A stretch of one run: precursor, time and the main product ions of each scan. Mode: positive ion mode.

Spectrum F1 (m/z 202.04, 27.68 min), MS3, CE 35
97.974:5 115.962:15 142.003:7 156.058:3 166.099:3 174.013:13 183.988:100

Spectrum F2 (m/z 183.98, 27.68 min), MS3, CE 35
124.060:23 141.979:100 156.032:11 166.103:42

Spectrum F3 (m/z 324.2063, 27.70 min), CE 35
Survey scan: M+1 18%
268.134:100

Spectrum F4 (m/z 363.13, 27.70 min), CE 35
216.188:14 263.198:100 264.260:5 345.152:44 346.232:4

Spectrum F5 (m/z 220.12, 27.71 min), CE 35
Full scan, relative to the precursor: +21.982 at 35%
89.974:19 174.067:4 184.033:23 202.006:100

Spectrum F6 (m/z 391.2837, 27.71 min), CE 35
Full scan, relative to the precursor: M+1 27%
148.944:100 149.999:13 167.180:28 167.843:23 213.916:6 221.012:8 226.055:6 244.163:8 246.801:6 260.082:15 261.205:10 279.927:39 292.180:6 342.819:9 347.343:30 360.190:11 374.238:59 383.736:32

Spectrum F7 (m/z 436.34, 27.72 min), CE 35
289.113:12 363.445:16 391.019:100 400.179:11 400.854:8 408.477:7 418.342:13 419.106:10 422.790:3 423.467:12 426.037:4 427.656:6 429.320:5

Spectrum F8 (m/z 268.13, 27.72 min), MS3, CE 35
212.054:100 252.076:8

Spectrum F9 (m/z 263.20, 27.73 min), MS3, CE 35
198.480:100

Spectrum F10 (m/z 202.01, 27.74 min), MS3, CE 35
115.993:12 124.050:4 142.131:11 159.810:3 166.015:4 174.117:15 184.088:100

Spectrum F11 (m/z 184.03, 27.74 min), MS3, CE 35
95.006:3 123.898:8 137.863:4 141.777:100 156.129:5 165.835:29

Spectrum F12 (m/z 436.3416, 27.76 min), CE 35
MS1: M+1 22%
289.200:25 305.221:3 363.264:12 364.353:4 390.076:17 391.006:100 392.182:4 395.076:8 399.984:7 402.891:7 404.075:16 407.483:4 411.704:4 418.119:9 419.037:14 425.884:7 427.193:17 428.446:11

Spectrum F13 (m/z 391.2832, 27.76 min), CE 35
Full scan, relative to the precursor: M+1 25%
149.041:44 149.883:50 166.959:17 168.003:15 262.157:15 266.117:13 273.904:13 279.226:35 280.042:23 293.263:9 346.857:100 354.698:16 356.210:19 366.939:27 374.028:59 374.987:10 382.960:79 384.429:26

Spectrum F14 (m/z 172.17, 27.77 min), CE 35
86.086:5 86.947:3 125.988:14 130.843:100 154.002:25 155.028:9

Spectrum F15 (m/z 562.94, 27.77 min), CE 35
275.981:14 448.038:22 454.076:10 455.804:54 459.398:45 460.061:17 465.304:15 488.259:17 503.685:15 516.759:7 525.928:23 527.046:10 529.726:12 534.767:36 540.982:25 545.282:25 546.410:47 553.618:100

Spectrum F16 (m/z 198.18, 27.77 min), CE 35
68.969:15 82.937:39 85.103:9 85.932:6 92.931:12 96.907:42 107.063:19 111.027:12 113.930:6 120.949:13 122.978:6 124.058:32 128.071:14 142.075:16 162.945:15 179.981:100 181.163:13 189.078:7

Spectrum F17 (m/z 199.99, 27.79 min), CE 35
154.125:4 157.882:4 158.951:100 182.159:15 190.944:3

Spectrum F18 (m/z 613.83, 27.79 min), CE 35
179.011:11 395.073:10 433.353:22 486.526:8 510.997:10 523.766:17 529.264:7 552.558:10 565.881:16 568.199:27 577.258:100 586.757:55 593.724:21 595.135:27 596.024:21 598.685:57 602.299:70 604.182:14

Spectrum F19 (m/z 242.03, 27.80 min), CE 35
111.960:19 153.041:36 171.083:9 196.154:3 200.997:44 224.114:100 225.148:27

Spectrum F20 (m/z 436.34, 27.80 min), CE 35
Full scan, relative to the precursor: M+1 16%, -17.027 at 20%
146.973:4 272.096:7 289.018:19 355.056:3 379.717:4 388.985:18 391.006:100 391.749:3 404.207:4 408.980:15 417.741:20 418.455:6 419.216:7 422.258:13

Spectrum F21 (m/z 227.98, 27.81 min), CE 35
182.005:4 186.939:100 209.169:21 210.100:15

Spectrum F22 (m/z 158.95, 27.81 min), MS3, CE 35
96.877:100 114.789:45 153.304:40

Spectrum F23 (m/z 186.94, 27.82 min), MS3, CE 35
96.860:13 114.828:56 124.867:39 142.824:24 145.870:100 163.939:5

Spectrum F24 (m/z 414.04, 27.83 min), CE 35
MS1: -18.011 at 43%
251.081:6 257.227:11 294.055:36 298.004:6 300.984:23 301.984:7 324.004:100 341.779:10 346.776:6 354.252:10 359.066:13 378.344:17 387.365:15 395.266:89 396.166:83 402.030:13 404.427:12 405.397:29

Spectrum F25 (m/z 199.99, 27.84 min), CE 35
158.921:100 172.129:5 182.016:12 183.194:4

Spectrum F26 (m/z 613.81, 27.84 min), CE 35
470.311:31 496.186:95 560.058:100 568.984:20 576.808:83 577.796:42 593.241:22 595.243:87 596.551:65 606.397:28

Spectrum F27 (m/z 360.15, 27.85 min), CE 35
163.014:5 212.970:5 276.238:8 294.195:8 298.963:6 305.027:6 307.822:5 311.978:5 315.977:8 323.108:8 324.326:31 325.026:100 326.138:5 341.243:56 342.168:93 346.166:8 347.970:5 350.976:8

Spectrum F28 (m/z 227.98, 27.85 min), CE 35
117.084:5 175.192:5 180.101:4 186.952:100 192.000:4 200.184:11 204.791:6 209.070:27 210.129:40

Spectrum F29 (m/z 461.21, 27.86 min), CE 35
232.014:5 242.138:100 282.313:6 323.213:12 326.868:7 378.065:5 397.246:4 411.810:8 413.480:6 416.213:9 419.818:5 425.263:38 443.427:19 446.366:29 449.739:45

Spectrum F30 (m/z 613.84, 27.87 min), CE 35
452.473:23 481.390:27 517.199:27 556.548:26 561.902:20 564.855:24 569.271:67 578.062:24 581.903:46 584.127:22 585.178:24 592.287:20 595.414:100 596.079:96 601.223:46 602.439:84 605.350:29 606.511:28

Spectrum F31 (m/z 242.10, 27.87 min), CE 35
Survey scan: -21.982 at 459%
111.906:22 153.040:29 170.943:7 196.122:3 200.970:7 224.108:100 225.194:14

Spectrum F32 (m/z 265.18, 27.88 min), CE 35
163.162:49 165.069:8 190.798:24 192.074:11 192.962:6 200.821:12 201.973:7 209.219:4 219.005:49 220.107:100 224.031:9 227.248:4 237.150:28 247.126:72 247.950:9 256.159:18 259.223:12

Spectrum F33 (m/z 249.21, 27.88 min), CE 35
114.855:37 116.865:10 123.104:6 149.159:5 159.075:4 160.999:5 172.957:100 174.840:9 177.075:5 190.981:7 193.140:9 202.911:4 204.823:4 221.981:6 231.176:31

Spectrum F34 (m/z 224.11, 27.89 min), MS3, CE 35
167.977:4 194.048:100 206.162:13

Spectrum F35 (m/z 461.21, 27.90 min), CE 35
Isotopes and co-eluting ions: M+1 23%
242.086:100 392.361:4 397.178:10 401.756:4 415.069:4 425.178:3 430.860:5 442.924:9 446.204:6 447.523:10 452.362:8

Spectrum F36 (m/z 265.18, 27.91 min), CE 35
114.062:9 125.076:6 137.998:6 139.040:22 220.144:79 221.244:17 237.228:46 244.728:32 247.001:100 248.222:15 248.860:6

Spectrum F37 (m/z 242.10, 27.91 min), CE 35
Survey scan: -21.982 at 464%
111.966:23 153.029:39 224.038:100 225.151:20

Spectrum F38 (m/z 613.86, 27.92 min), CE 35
298.770:3 380.148:9 396.714:5 451.322:7 498.287:15 506.092:4 516.298:9 556.646:14 563.121:5 595.209:17 596.266:27 597.466:26 599.971:4 601.747:62 604.426:100

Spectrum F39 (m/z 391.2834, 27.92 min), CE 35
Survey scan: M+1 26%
148.954:60 149.953:72 166.840:27 254.288:45 260.140:17 261.321:21 279.962:28 291.824:20 301.980:21 316.255:21 327.290:17 332.117:28 332.825:41 346.832:85 370.667:56 374.251:100 375.267:45 382.779:53

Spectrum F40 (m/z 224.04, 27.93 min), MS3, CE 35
124.786:10 167.975:8 194.070:100 206.221:6

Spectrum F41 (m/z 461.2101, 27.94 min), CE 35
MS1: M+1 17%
242.080:100 413.040:6 424.484:4 433.706:3 442.418:6 443.196:18 444.325:7 448.076:7 452.085:21

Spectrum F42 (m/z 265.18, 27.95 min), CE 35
112.921:3 162.948:7 166.865:11 169.083:4 176.087:9 220.132:100 224.161:5 236.995:19 247.075:70 250.242:5

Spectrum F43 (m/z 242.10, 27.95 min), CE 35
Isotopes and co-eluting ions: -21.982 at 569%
111.931:23 153.002:29 171.070:4 224.068:100 225.183:12

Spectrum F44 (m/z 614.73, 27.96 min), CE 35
214.884:11 353.299:13 403.324:12 440.751:13 443.288:17 451.204:19 455.500:13 498.570:28 515.736:12 517.199:35 560.480:22 567.330:19 576.211:17 594.146:22 596.346:82 597.374:100 602.823:23 604.902:62

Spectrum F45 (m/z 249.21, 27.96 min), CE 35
100.903:6 116.864:9 148.869:3 172.945:100 174.913:7 190.837:4 202.915:14 221.148:4 230.951:31 232.114:6

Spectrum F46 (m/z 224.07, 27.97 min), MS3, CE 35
125.046:9 151.991:4 167.760:10 194.072:100

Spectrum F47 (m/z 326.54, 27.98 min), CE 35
109.997:12 132.006:16 155.915:13 179.904:15 193.894:16 233.233:29 236.200:19 244.145:32 250.884:44 254.244:11 268.253:29 270.243:100 271.329:27 279.910:17 283.104:74 308.148:46 311.251:33 315.317:10

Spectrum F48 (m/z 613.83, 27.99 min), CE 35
384.114:14 433.156:8 442.413:11 443.092:11 450.172:11 468.938:11 482.050:8 515.244:26 516.204:8 535.412:35 541.298:12 574.665:9 576.880:14 583.270:49 590.951:13 592.994:9 595.380:100 598.013:8

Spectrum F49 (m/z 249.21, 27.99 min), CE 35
160.956:3 172.889:100 173.987:3 175.185:3 176.925:10 202.939:10 221.020:22 231.093:14

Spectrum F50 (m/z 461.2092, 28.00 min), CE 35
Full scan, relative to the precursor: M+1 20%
209.067:18 242.056:98 243.173:100 332.393:21 363.285:14 370.665:26 371.276:15 376.382:17 395.721:18 405.387:12 412.932:21 429.997:14 442.404:14 444.118:88 448.441:58 450.131:26 451.653:18 452.908:48

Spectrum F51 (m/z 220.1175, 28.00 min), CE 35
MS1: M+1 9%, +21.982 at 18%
89.862:11 90.994:4 174.994:16 184.969:21 203.012:100

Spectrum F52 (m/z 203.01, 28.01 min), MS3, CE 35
115.936:7 116.883:7 142.984:9 157.115:5 167.141:5 175.109:8 184.984:100

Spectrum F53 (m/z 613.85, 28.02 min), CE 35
190.182:11 309.084:13 387.280:14 425.385:18 485.177:32 515.256:48 515.996:24 531.867:37 537.959:19 558.075:19 571.677:100 575.156:54 582.770:52 586.713:38 591.224:50 592.083:66 595.150:61 596.210:51

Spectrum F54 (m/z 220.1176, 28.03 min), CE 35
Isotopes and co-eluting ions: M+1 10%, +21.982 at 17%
89.949:17 90.946:8 175.009:22 185.087:26 203.101:100

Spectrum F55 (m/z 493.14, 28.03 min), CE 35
273.822:4 329.892:4 345.083:55 363.160:35 383.960:3 403.024:4 427.363:3 446.888:6 449.300:4 457.216:58 462.926:4 468.438:7 472.372:5 475.158:100 481.392:5 482.572:13 483.676:17 486.233:9

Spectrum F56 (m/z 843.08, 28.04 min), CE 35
367.868:13 552.141:18 681.298:100 715.025:18 751.757:42 824.559:100 825.361:37

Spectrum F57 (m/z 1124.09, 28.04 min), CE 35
560.555:100

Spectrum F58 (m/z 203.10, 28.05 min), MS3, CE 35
97.850:5 99.780:6 115.824:3 117.035:11 143.024:7 157.028:11 167.075:15 175.073:6 185.019:100

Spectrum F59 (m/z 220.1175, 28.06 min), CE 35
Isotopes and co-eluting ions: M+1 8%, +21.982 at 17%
89.919:18 115.914:3 174.123:4 184.025:25 202.049:100

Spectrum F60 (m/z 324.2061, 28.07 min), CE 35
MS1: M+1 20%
268.199:100

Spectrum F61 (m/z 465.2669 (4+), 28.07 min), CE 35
327.722:9 423.733:9 450.199:8 452.299:28 454.213:15 456.478:71 457.173:29 533.097:8 533.828:13 538.444:12 580.072:12 586.153:12 589.121:100 590.008:8 626.557:7 645.471:12 1760.864:22 1835.819:9

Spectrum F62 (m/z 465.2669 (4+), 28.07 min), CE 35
341.837:4 445.614:4 447.943:5 452.344:18 456.837:100 497.123:5 538.367:12 539.044:7 539.682:16 576.409:4 579.990:8 582.077:4 585.540:7 589.166:70 590.145:11 645.489:6 646.191:4 1853.407:4

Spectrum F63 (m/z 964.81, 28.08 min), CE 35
597.252:5 640.429:16 716.795:28 725.187:12 928.269:15 935.916:11 949.857:100

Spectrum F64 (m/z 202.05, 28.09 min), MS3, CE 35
97.811:6 115.810:16 124.018:5 141.852:12 166.082:8 174.141:19 184.085:100

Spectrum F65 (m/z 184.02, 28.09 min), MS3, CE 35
85.990:6 94.943:4 123.917:24 141.888:100 156.146:8 165.978:38

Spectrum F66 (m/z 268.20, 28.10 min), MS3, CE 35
212.085:100 252.158:7

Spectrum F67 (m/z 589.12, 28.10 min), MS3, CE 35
256.929:5 396.155:6 444.042:6 457.518:5 463.350:4 527.200:7 538.230:4 538.894:4 556.223:19 561.860:4 566.883:100 567.711:18 572.295:9 573.377:4 574.071:4 580.441:50 581.622:9 582.252:4

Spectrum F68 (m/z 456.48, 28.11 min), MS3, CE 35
214.194:6 301.376:27 302.708:7 310.195:19 311.679:8 329.603:11 361.158:19 387.001:10 392.990:18 396.577:11 405.542:6 411.684:15 439.099:16 441.303:59 443.525:33 446.950:13 448.083:100 449.205:12

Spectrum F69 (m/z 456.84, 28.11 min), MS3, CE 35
303.270:5 310.395:3 337.196:11 387.456:5 406.431:12 407.510:6 426.370:4 437.805:12 439.091:20 443.463:34 447.820:100 448.987:14

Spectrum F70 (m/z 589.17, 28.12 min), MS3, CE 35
300.032:5 311.884:6 411.723:23 434.971:10 439.179:6 486.331:22 511.692:6 520.674:9 528.678:10 532.973:9 534.459:17 548.940:7 549.729:10 560.404:16 567.081:100 570.491:10 572.088:38 580.188:77

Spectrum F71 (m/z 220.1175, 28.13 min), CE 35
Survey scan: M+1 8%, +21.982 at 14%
174.060:3 184.091:23 202.049:100

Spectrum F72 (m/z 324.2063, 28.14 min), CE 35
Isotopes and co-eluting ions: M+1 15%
212.094:3 268.130:100

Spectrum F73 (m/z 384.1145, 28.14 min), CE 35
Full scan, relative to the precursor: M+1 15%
252.078:100

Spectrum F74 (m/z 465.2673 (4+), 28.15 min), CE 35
324.897:9 392.839:7 423.741:14 436.276:12 452.095:11 452.740:30 456.247:8 456.889:83 533.366:8 534.183:6 538.588:16 539.702:15 582.378:8 585.979:10 589.060:100 589.998:16 744.534:11 745.150:8

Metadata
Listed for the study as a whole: food metagenome, blank sample
Acquired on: LTQ-FT (Thermo Fisher Scientific)
Sample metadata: food: Bread; organism: food metagenome
Title: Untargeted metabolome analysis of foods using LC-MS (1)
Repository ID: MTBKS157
